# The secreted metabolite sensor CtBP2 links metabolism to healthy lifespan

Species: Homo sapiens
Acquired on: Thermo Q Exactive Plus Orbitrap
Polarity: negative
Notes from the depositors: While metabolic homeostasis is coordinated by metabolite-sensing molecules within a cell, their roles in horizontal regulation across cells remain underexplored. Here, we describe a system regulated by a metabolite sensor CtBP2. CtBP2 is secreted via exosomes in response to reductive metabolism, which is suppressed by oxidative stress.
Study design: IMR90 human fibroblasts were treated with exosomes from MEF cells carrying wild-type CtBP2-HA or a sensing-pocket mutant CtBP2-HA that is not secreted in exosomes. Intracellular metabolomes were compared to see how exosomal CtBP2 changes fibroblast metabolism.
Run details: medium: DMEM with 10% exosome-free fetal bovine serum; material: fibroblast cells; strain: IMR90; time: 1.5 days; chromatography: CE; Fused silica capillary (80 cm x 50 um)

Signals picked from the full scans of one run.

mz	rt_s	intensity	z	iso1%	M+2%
680.035	62	1.0e4	-	-	-
78.959	93	4.1e4	-	-	-
75.561	93	1.5e4	-	-	-
682.015	96	2.0e4	-	-	-
76.970	98	1.2e4	-	-	-
176.936	99	2.8e4	-	-	-
108.996	100	2.9e4	-	-	-
96.960	101	8.0e3	-	-	-
512.822	102	2.8e4	-	-	-
75.562	102	1.9e4	-	-	-
98.974	102	6.2e3	-	-	-
176.936	104	3.4e4	-	-	-
76.970	104	1.4e4	-	-	-
155.002	104	1.2e4	-	-	-
409.145	104	5.2e3	-	-	-
94.981	105	3.8e4	-	-	-
174.947	105	2.9e4	-	-	-
108.996	106	3.1e4	-	-	-
75.561	106	1.7e4	-	-	-
556.002	107	1.8e4	-	-	-
94.981	108	3.8e4	-	-	-
176.936	108	3.1e4	-	-	-
75.561	108	1.8e4	-	-	-
325.184	108	9.0e3	-	-	-
236.903	110	1.4e4	-	-	-
76.970	111	1.5e4	-	-	-
610.799	111	3.5e4	-	-	-
510.859	111	6.0e3	-	-	-
176.936	112	3.1e4	-	-	-
76.970	112	1.8e4	-	-	-
311.168	112	1.0e4	-	-	-
98.974	112	6.4e3	-	-	-
94.981	113	3.9e4	-	-	-
806.753	113	4.9e3	-	-	-
176.936	115	3.0e4	-	-	-
174.947	116	3.8e4	-	-	-
96.960	116	8.0e3	-	-	-
94.981	117	4.3e4	-	-	-
98.974	117	5.8e3	-	-	-
572.789	117	5.5e3	-	-	-
80.963	117	4.9e3	-	-	-
75.562	118	1.7e4	-	-	-
432.856	119	1.2e4	1	7	-
76.970	123	1.5e4	-	-	-
98.974	123	6.6e3	-	-	-
176.936	125	3.3e4	-	-	-
352.890	126	6.1e3	-	-	-
334.879	127	1.9e4	1	7	-
75.562	127	1.9e4	-	-	-
216.928	127	8.3e3	-	-	-
254.913	127	6.9e3	-	-	-
96.960	127	8.4e3	-	-	-
314.905	127	6.2e3	-	-	-
76.970	129	1.4e4	-	-	-
96.968	130	5.5e3	-	-	-
412.882	132	7.0e3	-	-	-
110.985	133	9.0e3	-	-	-
98.974	133	7.2e3	-	-	-
194.946	133	2.2e5	-	-	-
292.923	133	1.3e5	-	-	-
390.900	133	6.7e4	-	-	-
76.970	133	1.7e4	-	-	-
681.038	134	6.7e4	1	20	-
75.561	134	1.8e4	-	-	-
414.845	134	8.7e3	-	-	-
608.835	134	5.5e3	-	-	-
108.996	134	3.4e4	-	-	-
73.029	135	1.1e4	-	-	-
108.996	136	3.2e4	-	-	-
158.925	136	9.5e3	-	-	-
194.988	137	6.5e3	-	-	-
176.936	137	3.2e4	-	-	-
76.970	137	1.6e4	-	-	-
108.996	138	3.9e4	-	-	-
174.947	138	3.6e4	-	-	-
624.810	140	5.3e4	-	-	-
820.764	140	2.9e4	-	-	-
684.830	140	1.0e4	-	-	-
310.934	141	2.9e5	1	6	-
408.911	141	2.8e5	1	9	30
294.903	141	2.2e5	-	-	-
392.880	141	1.7e5	-	-	-
212.957	141	1.7e5	-	-	-
114.980	141	1.4e5	-	-	-
490.856	141	9.4e4	-	-	-
256.947	141	6.1e4	-	-	-
214.936	141	6.0e4	-	-	-
144.991	141	4.2e4	-	-	-
196.926	141	4.0e4	-	-	-
588.833	141	3.6e4	-	-	-
75.009	141	3.3e4	-	-	-
466.916	141	3.2e4	-	-	-
628.768	141	7.8e3	-	-	-
355.927	141	6.5e3	-	-	-
97.977	141	5.2e3	-	-	-
354.943	141	2.5e5	1	7	-
550.896	141	2.0e5	-	-	-
648.873	141	1.8e5	-	-	-
526.833	141	5.4e4	-	-	-
884.764	141	5.3e4	-	-	-
